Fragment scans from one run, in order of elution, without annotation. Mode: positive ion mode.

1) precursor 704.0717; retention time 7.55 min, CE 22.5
184.0731   1000 / 185.0766   33

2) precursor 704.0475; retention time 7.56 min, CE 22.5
184.0732   1000 / 185.0766   26

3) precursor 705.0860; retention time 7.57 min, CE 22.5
184.0733   1000 / 185.0767   163

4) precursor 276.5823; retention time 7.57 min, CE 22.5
59.9853   728 / 61.0846   826 / 193.8734   1000

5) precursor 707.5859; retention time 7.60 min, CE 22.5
184.0732   1000 / 185.0767   157

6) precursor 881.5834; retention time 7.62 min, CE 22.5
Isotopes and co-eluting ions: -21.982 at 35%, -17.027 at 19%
71.0854   32 / 81.0698   30 / 83.0859   27 / 92.8768   28 / 313.2737   186
314.2772   233 / 315.2791   194 / 316.2825   32 / 341.3024   49 / 342.3105   32
343.3120   38 / 459.4700   33 / 523.0038   32 / 601.5159   149 / 602.5213   641
603.5262   827 / 604.4287   31 / 604.5276   1000

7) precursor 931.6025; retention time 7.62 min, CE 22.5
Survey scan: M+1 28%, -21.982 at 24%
81.0700   24 / 95.0856   63 / 341.3065   21 / 342.3079   29 / 651.5341   97
652.5383   372 / 653.5420   544 / 654.5463   1000

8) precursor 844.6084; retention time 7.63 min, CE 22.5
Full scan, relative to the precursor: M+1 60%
146.0155   38 / 162.9568   39 / 163.0675   36 / 181.9113   37 / 184.0729   279
196.0738   172 / 264.2684   1000 / 282.2797   57 / 415.4672   39 / 502.4980   142
504.5131   49 / 520.5098   214 / 781.7793   50 / 844.6198   268

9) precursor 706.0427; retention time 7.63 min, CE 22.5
184.0732   1000

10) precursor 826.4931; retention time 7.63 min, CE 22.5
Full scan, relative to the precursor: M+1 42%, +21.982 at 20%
80.9470   35 / 86.0965   106 / 146.9818   323 / 184.0736   30 / 523.4733   103
545.4550   326 / 640.5377   21 / 641.5445   23 / 669.4455   458 / 728.3923   29
728.5202   1000

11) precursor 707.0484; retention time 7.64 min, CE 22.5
184.0732   1000 / 185.0766   39

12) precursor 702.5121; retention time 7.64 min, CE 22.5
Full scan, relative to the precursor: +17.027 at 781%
184.0733   1000 / 561.4876   561

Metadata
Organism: Homo sapiens
MS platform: Thermo Q Exactive Orbitrap
Study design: Monophasic lipid extraction was characterised in HepG2 cancer cells. Cells were treated with a desaturase inhibitor for 24 h and compared with untreated controls to see changes in lipid families.
Material: HepG2 cells
Treatment: desaturase inhibitor
Method: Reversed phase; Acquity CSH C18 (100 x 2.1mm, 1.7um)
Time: 24 h
Strain: HepG2
Project: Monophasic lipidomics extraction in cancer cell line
